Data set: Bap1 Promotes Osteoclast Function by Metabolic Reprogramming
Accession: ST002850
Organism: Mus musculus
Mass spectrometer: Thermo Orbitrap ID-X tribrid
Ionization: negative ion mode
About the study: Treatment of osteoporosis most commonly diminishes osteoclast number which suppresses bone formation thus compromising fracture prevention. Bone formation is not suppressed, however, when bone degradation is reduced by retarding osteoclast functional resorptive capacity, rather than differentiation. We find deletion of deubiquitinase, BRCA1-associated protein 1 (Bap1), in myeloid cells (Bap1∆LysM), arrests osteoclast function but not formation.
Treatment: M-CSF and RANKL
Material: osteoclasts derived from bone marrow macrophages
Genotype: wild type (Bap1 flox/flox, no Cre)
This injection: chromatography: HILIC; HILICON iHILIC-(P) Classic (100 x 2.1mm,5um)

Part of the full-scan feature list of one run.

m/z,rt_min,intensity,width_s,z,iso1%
581.250,1.35,3.4e4,9,-,-
554.309,1.35,3.1e4,9,-,-
554.345,1.35,3.1e4,7,-,-
426.236,1.35,2.5e4,15,-,-
537.332,1.35,2.4e4,9,-,-
302.118,1.35,2.4e4,7,-,-
411.225,1.35,2.3e4,10,-,-
540.331,1.35,2.2e4,7,-,-
322.141,1.35,2.0e4,15,-,-
95.952,1.35,1.9e4,7,-,-
227.140,1.35,1.8e4,10,-,-
301.130,1.35,1.6e4,7,-,-
209.024,1.35,1.5e4,9,-,-
435.252,1.35,1.5e4,7,-,-
355.162,1.35,1.4e4,22,-,-
117.019,1.35,1.4e4,55,-,-
114.020,1.35,1.3e4,24,-,-
143.119,1.35,1.3e4,10,-,-
100.040,1.35,9.4e3,19,-,-
112.040,1.35,9.2e3,22,-,-
257.140,1.35,6.4e3,9,-,-
272.125,1.38,4.7e4,10,-,-
138.056,1.38,3.1e4,9,-,-
553.300,1.38,3.1e4,9,-,-
174.023,1.38,2.4e4,7,-,-
80.965,1.38,2.3e4,17,-,-
392.183,1.38,2.1e4,12,-,-
597.324,1.38,1.8e4,7,-,-
234.056,1.38,1.8e4,9,-,-
542.310,1.38,1.7e4,7,-,-
138.003,1.38,1.2e4,10,-,-
868.563,1.38,1.2e4,14,-,-
108.045,1.38,1.1e4,12,-,-
248.973,1.38,9.9e3,14,-,-
71.014,1.38,9.7e3,20,-,-
273.135,1.38,9.1e3,22,-,-
458.226,1.38,8.9e3,19,-,-
352.151,1.38,7.6e3,12,-,-
140.986,1.38,7.2e3,15,-,-
164.017,1.38,7.1e3,9,-,-
432.191,1.38,5.5e3,9,-,-
77.014,1.38,4.8e3,14,-,-
130.087,1.41,4.2e4,12,-,-
72.993,1.41,3.2e4,9,-,-
375.167,1.41,3.2e4,9,-,-
298.159,1.41,2.5e4,10,-,-
363.167,1.41,2.2e4,14,-,-
164.072,1.41,2.0e4,12,-,-
182.013,1.41,1.4e4,7,-,-
289.103,1.41,1.4e4,7,-,-
100.004,1.41,1.3e4,10,-,-
308.125,1.41,1.3e4,8,-,-
111.009,1.41,1.2e4,10,-,-
568.310,1.41,1.1e4,12,-,-
498.200,1.41,1.1e4,7,-,-
373.173,1.41,1.1e4,10,-,-
468.247,1.41,7.0e3,20,-,-
449.205,1.41,6.2e3,15,-,-
389.204,1.44,3.5e4,10,-,-
423.200,1.44,3.4e4,8,-,-
124.007,1.44,3.1e4,8,-,-
497.273,1.44,2.9e4,10,-,-
407.193,1.44,2.6e4,14,-,-
372.214,1.44,2.2e4,12,-,-
472.242,1.44,1.9e4,12,-,-
302.135,1.44,1.8e4,10,-,-
406.198,1.44,1.7e4,12,-,-
364.154,1.44,1.7e4,10,-,-
263.107,1.44,1.6e4,8,-,-
393.178,1.44,1.5e4,14,-,-
464.215,1.44,1.5e4,14,-,-
474.221,1.44,1.3e4,7,-,-
501.268,1.44,1.3e4,14,-,-
403.183,1.44,1.2e4,7,-,-
460.241,1.44,1.2e4,12,-,-
463.186,1.44,1.1e4,7,-,-
549.305,1.44,9.0e3,12,-,-
543.279,1.44,7.9e3,15,-,-
156.067,1.44,6.4e3,20,-,-
84.009,1.44,6.0e3,10,-,-
167.058,1.44,5.4e3,22,-,-
113.024,1.44,4.9e3,15,-,-
452.251,1.47,4.7e4,8,-,-
272.260,1.47,3.5e4,5,-,-
371.193,1.47,3.3e4,17,-,-
241.073,1.47,3.0e4,7,-,-
172.098,1.47,2.8e4,5,-,-
412.220,1.47,2.7e4,17,-,-
217.083,1.47,2.6e4,5,-,-
267.146,1.47,2.6e4,7,-,-
401.204,1.47,2.4e4,8,-,-
142.051,1.47,2.1e4,10,-,-
155.046,1.47,2.1e4,7,-,-
338.183,1.47,2.1e4,8,-,-
341.183,1.47,2.0e4,15,-,-
358.198,1.47,1.8e4,10,-,-
571.289,1.47,1.7e4,7,-,-
364.199,1.47,1.6e4,8,-,-
270.146,1.47,1.6e4,7,-,-
255.633,1.47,1.6e4,10,-,-
471.258,1.47,1.4e4,10,-,-
513.269,1.47,1.4e4,10,-,-
189.034,1.47,1.4e4,8,-,-
428.215,1.47,1.4e4,8,-,-
398.204,1.47,1.3e4,7,-,-
131.071,1.47,1.3e4,5,-,-
447.226,1.47,1.2e4,7,-,-
487.253,1.47,1.2e4,8,-,-
349.151,1.47,1.1e4,12,-,-
366.167,1.47,1.1e4,14,-,-
102.056,1.47,1.1e4,22,-,-
502.252,1.47,9.3e3,7,-,-
531.278,1.47,9.0e3,15,-,-
133.012,1.47,8.9e3,7,-,-
509.274,1.47,7.9e3,10,-,-
144.030,1.47,5.9e3,12,-,-
138.031,1.47,5.8e3,12,-,-
393.188,1.47,5.3e3,12,-,-
132.011,1.49,3.5e4,8,-,-
375.188,1.49,2.6e4,8,-,-
148.007,1.49,2.5e4,5,-,-
480.209,1.49,2.0e4,5,-,-
416.215,1.49,2.0e4,8,-,-
187.072,1.49,1.6e4,8,-,-
476.215,1.49,1.5e4,7,-,-
82.041,1.49,1.5e4,29,-,-
395.204,1.49,1.5e4,8,-,-
154.947,1.49,1.4e4,10,-,-
113.036,1.49,1.3e4,37,-,-
115.015,1.49,1.2e4,8,-,-
372.189,1.49,1.2e4,7,-,-
379.162,1.49,1.2e4,10,-,-
402.199,1.49,1.2e4,5,-,-
499.253,1.49,1.1e4,5,-,-
483.258,1.49,8.8e3,7,-,-
435.189,1.49,7.5e3,8,-,-
169.087,1.49,7.3e3,12,-,-
164.035,1.49,4.1e3,14,-,-
229.135,1.52,3.3e4,7,-,-
309.108,1.52,1.1e4,5,-,-
369.112,1.52,1.0e4,5,-,-
121.041,1.58,3.1e4,9,-,-
575.286,1.58,2.5e4,12,-,-
166.022,1.58,4.9e3,17,-,-
264.084,1.58,3.8e3,10,-,-
185.155,1.58,3.3e3,14,-,-
515.285,1.61,6.0e3,16,-,-
92.034,1.64,4.5e3,10,-,-
146.966,1.64,3.5e3,7,-,-
468.174,1.64,2.4e3,17,-,-
166.051,1.66,3.4e4,15,1,10
87.009,1.66,2.3e4,77,-,-
281.099,1.66,2.2e4,17,-,-
450.200,1.66,1.8e4,16,-,-
603.281,1.66,1.8e4,14,-,-
452.253,1.66,1.0e4,14,-,-
296.082,1.66,4.0e3,12,-,-
439.230,1.66,2.0e3,12,-,-
83.025,1.69,3.5e4,17,-,-
241.083,1.69,3.1e4,12,-,-
125.036,1.69,2.6e4,9,-,-
304.079,1.69,1.5e4,12,-,-
206.024,1.69,6.5e3,17,-,-
371.194,1.69,6.0e3,45,-,-
576.289,1.69,5.7e3,10,-,-
426.237,1.69,4.9e3,19,-,-
532.244,1.69,4.2e3,17,-,-
556.328,1.69,4.0e3,10,-,-
235.954,1.69,3.9e3,9,-,-
322.077,1.69,3.5e3,10,-,-
301.105,1.69,3.1e3,10,-,-
356.104,1.69,2.8e3,9,-,-
472.243,1.69,2.5e3,17,-,-
146.082,1.69,2.5e3,7,-,-
170.082,1.69,1.8e3,12,-,-
186.046,1.72,2.2e4,14,-,-
196.029,1.72,2.0e4,17,-,-
89.030,1.72,8.1e3,10,-,-
89.029,1.72,5.9e3,14,-,-
142.041,1.72,2.4e3,10,-,-
489.716,1.75,7.3e3,16,-,-
178.018,1.75,6.5e3,14,-,-
276.102,1.75,4.1e3,22,-,-
163.061,1.75,3.4e3,21,-,-
194.906,1.75,1.9e3,9,-,-
160.061,1.78,2.9e4,17,-,-
385.209,1.78,2.7e4,14,-,-
173.497,1.78,1.8e4,48,-,-
281.115,1.78,1.4e4,15,-,-
442.232,1.78,1.2e4,24,-,-
237.099,1.78,9.5e3,17,-,-
359.140,1.78,6.7e3,15,-,-
354.178,1.78,5.3e3,38,-,-
405.198,1.78,4.3e3,27,-,-
585.343,1.78,3.7e3,22,-,-
512.274,1.78,3.6e3,29,-,-
529.263,1.78,3.4e3,17,-,-
469.243,1.78,3.4e3,10,-,-
206.049,1.78,3.2e3,12,-,-
68.996,1.78,2.8e3,7,-,-
235.076,1.78,2.6e3,10,-,-
89.026,1.81,4.5e4,21,1,8
130.051,1.81,3.4e4,24,-,-
181.051,1.81,1.7e4,15,-,-
117.035,1.81,9.5e3,19,-,-
424.221,1.81,9.3e3,24,1,32
208.061,1.81,7.8e3,9,-,-
129.103,1.81,5.9e3,15,-,-
288.120,1.81,5.4e3,24,-,-
443.251,1.81,4.1e3,15,-,-
93.019,1.81,4.0e3,35,-,-
828.396,1.81,3.7e3,10,-,-
169.062,1.81,2.9e3,35,-,-
476.236,1.81,2.8e3,16,-,-
485.236,1.81,2.6e3,7,-,-
122.036,1.81,2.5e3,29,-,-
512.270,1.81,2.5e3,17,-,-
137.072,1.81,2.5e3,36,-,-
166.057,1.81,2.4e3,14,-,-
273.135,1.81,2.3e3,14,-,-
275.144,1.84,5.6e3,15,-,-
88.040,1.87,3.3e4,48,-,-
89.026,1.87,2.9e4,19,-,-
181.029,1.87,2.3e4,15,-,-
236.127,1.87,1.8e4,15,2,23
173.495,1.87,1.6e4,19,-,-
473.263,1.87,1.2e4,24,-,-
79.957,1.87,9.4e3,12,-,-
214.114,1.87,9.0e3,15,-,-
199.073,1.87,5.5e3,17,-,-
196.073,1.87,5.4e3,17,-,-
508.244,1.87,4.6e3,12,-,-
159.077,1.87,4.4e3,15,-,-
143.046,1.87,4.1e3,24,-,-
141.021,1.87,3.8e3,22,-,-
185.118,1.87,3.7e3,28,-,-
429.236,1.87,2.7e3,26,-,-
76.971,1.87,2.7e3,33,-,-
152.059,1.87,2.5e3,16,-,-
336.156,1.87,2.2e3,9,-,-
334.141,1.89,4.3e4,15,1,18
229.135,1.89,3.5e4,17,-,-
476.214,1.89,2.3e4,15,1,21
152.999,1.89,1.8e4,17,-,-
473.260,1.89,1.7e4,22,-,-
208.061,1.89,1.6e4,12,-,-
416.215,1.89,1.5e4,33,-,-
152.009,1.89,1.4e4,16,-,-
79.957,1.89,1.1e4,10,-,-
480.211,1.89,1.0e4,21,-,-
229.130,1.89,1.0e4,17,-,-
398.204,1.89,9.9e3,29,-,-
184.073,1.89,9.7e3,15,-,-
539.217,1.89,7.8e3,9,-,-
149.987,1.89,6.8e3,12,-,-
356.661,1.89,6.4e3,12,-,-
558.190,1.89,5.8e3,10,-,-
204.107,1.89,5.2e3,19,-,-
387.188,1.89,4.9e3,12,-,-
505.117,1.89,4.8e3,9,-,-
69.009,1.89,4.8e3,22,-,-
191.024,1.89,4.6e3,9,-,-
439.166,1.89,4.6e3,9,-,-
429.942,1.89,4.5e3,12,-,-
152.014,1.89,4.4e3,17,-,-
146.926,1.89,4.1e3,38,-,-
151.988,1.89,3.8e3,12,-,-
473.236,1.89,3.1e3,35,-,-
81.953,1.89,2.9e3,12,-,-
459.201,1.89,2.8e3,15,-,-
381.189,1.89,2.8e3,40,-,-
820.576,1.89,2.7e3,12,-,-
144.046,1.89,2.7e3,30,-,-
151.946,1.89,2.7e3,16,-,-
558.292,1.89,2.7e3,14,-,-
114.936,1.92,3.5e4,14,-,-
476.217,1.92,2.3e4,17,1,21
353.085,1.92,2.1e4,22,1,15
416.216,1.92,1.3e4,19,-,-
251.928,1.92,1.3e4,10,-,-
327.167,1.92,1.2e4,17,1,24
341.184,1.92,9.0e3,10,-,-
175.047,1.92,6.6e3,17,-,-
499.253,1.92,5.9e3,15,-,-
112.999,1.92,5.7e3,17,-,-
569.253,1.92,5.4e3,15,-,-
485.238,1.92,4.5e3,23,-,-
506.094,1.92,4.5e3,12,-,-
144.975,1.92,4.2e3,74,-,-
600.296,1.92,4.1e3,23,-,-
286.141,1.92,4.1e3,19,-,-
828.383,1.92,3.5e3,10,-,-
156.066,1.92,2.9e3,51,-,-
96.960,1.92,2.9e3,33,-,-
344.182,1.92,2.8e3,21,-,-
521.238,1.92,2.1e3,19,-,-
137.024,1.92,2.0e3,16,-,-
151.998,1.95,4.2e4,12,-,-
114.936,1.95,3.5e4,10,-,-
152.008,1.95,3.0e4,14,-,-
96.977,1.95,2.0e4,14,-,-
412.220,1.95,1.7e4,12,1,22
217.083,1.95,1.5e4,23,-,-
152.010,1.95,1.4e4,10,-,-
173.984,1.95,1.2e4,21,-,-
435.190,1.95,1.1e4,12,-,-
660.303,1.95,1.0e4,16,-,-
260.125,1.95,1.0e4,23,-,-
370.092,1.95,8.8e3,16,-,-
326.994,1.95,7.9e3,17,-,-
679.324,1.95,7.2e3,10,-,-
361.173,1.95,6.8e3,24,-,-
441.130,1.95,6.1e3,12,-,-
596.308,1.95,5.2e3,7,-,-
253.060,1.95,4.9e3,17,-,-
457.243,1.95,4.6e3,22,-,-
458.226,1.95,4.4e3,12,-,-
414.199,1.95,3.7e3,42,-,-
307.008,1.95,3.6e3,14,-,-
363.090,1.95,3.5e3,17,-,-
455.226,1.95,3.5e3,9,-,-
223.039,1.95,3.3e3,12,-,-
363.572,1.95,2.2e3,10,-,-
152.007,1.98,3.3e4,12,-,-
372.189,1.98,1.5e4,37,-,-
201.113,1.98,1.2e4,16,-,-
335.136,1.98,1.2e4,19,1,24
301.057,1.98,1.1e4,17,-,-
504.110,1.98,9.7e3,14,-,-
447.952,1.98,9.1e3,19,-,-
151.989,1.98,4.8e3,12,-,-
94.979,1.98,4.1e3,9,-,-
559.251,1.98,3.5e3,33,-,-
99.009,1.98,3.5e3,16,-,-
77.970,1.98,3.1e3,26,-,-
125.024,1.98,2.7e3,95,-,-
93.973,1.98,2.3e3,10,-,-
525.198,1.98,1.9e3,23,-,-
111.020,2.01,2.6e4,9,-,-
600.302,2.01,6.1e3,14,-,-
131.010,2.01,5.0e3,16,-,-
152.016,2.01,4.8e3,14,-,-
679.315,2.01,4.3e3,12,-,-
161.009,2.01,4.1e3,17,-,-
133.041,2.01,3.9e3,7,-,-
79.030,2.01,3.9e3,38,-,-
120.067,2.01,3.2e3,93,-,-
828.396,2.01,1.9e3,10,-,-
155.010,2.04,7.5e3,28,-,-
162.023,2.04,5.6e3,23,-,-
79.957,2.04,5.2e3,14,-,-
443.226,2.04,3.3e3,24,-,-
136.077,2.04,3.2e3,29,-,-
129.092,2.04,2.1e3,51,-,-
112.052,2.07,3.5e4,40,-,-
192.034,2.07,7.7e3,23,-,-
235.039,2.07,6.1e3,19,-,-
597.248,2.07,4.9e3,21,-,-
151.040,2.07,4.3e3,19,-,-
143.035,2.10,3.6e4,16,1,9
93.009,2.10,3.0e4,11,-,-
74.025,2.10,2.4e4,38,-,-
99.045,2.10,8.5e3,21,-,-
140.986,2.10,7.4e3,33,-,-
253.131,2.10,6.3e3,26,-,-
350.109,2.10,6.0e3,16,-,-
258.110,2.10,4.7e3,28,-,-
301.217,2.10,4.6e3,21,-,-
233.024,2.10,3.2e3,17,-,-
107.050,2.10,2.8e3,47,-,-
303.027,2.10,2.7e3,11,-,-
136.892,2.10,1.8e3,25,-,-
484.172,2.10,1.7e3,11,-,-
91.030,2.12,3.0e4,16,-,-
230.024,2.12,7.6e3,18,-,-
325.967,2.12,6.2e3,30,-,-
191.013,2.12,5.7e3,14,-,-
387.170,2.12,4.5e3,31,-,-
287.136,2.12,3.8e3,37,-,-
344.166,2.12,3.5e3,30,-,-
320.129,2.12,3.1e3,37,-,-
185.155,2.12,2.7e3,76,-,-
820.568,2.12,2.7e3,21,-,-
138.987,2.12,2.7e3,26,-,-
189.077,2.12,2.5e3,40,-,-
425.216,2.12,2.0e3,19,-,-
87.020,2.12,1.6e3,19,-,-
124.991,2.15,2.7e4,21,-,-
585.345,2.15,8.3e3,9,-,-
101.036,2.15,3.7e3,67,-,-
129.030,2.15,2.8e3,23,-,-
128.038,2.18,1.4e4,7,-,-
129.032,2.18,4.2e3,30,-,-
161.082,2.18,3.0e3,19,-,-
241.108,2.18,2.8e3,49,-,-
391.183,2.18,2.3e3,23,-,-
253.087,2.18,2.1e3,51,-,-
171.066,2.21,3.0e4,11,1,7
96.977,2.21,2.1e4,19,-,-
136.007,2.21,1.9e4,30,-,-
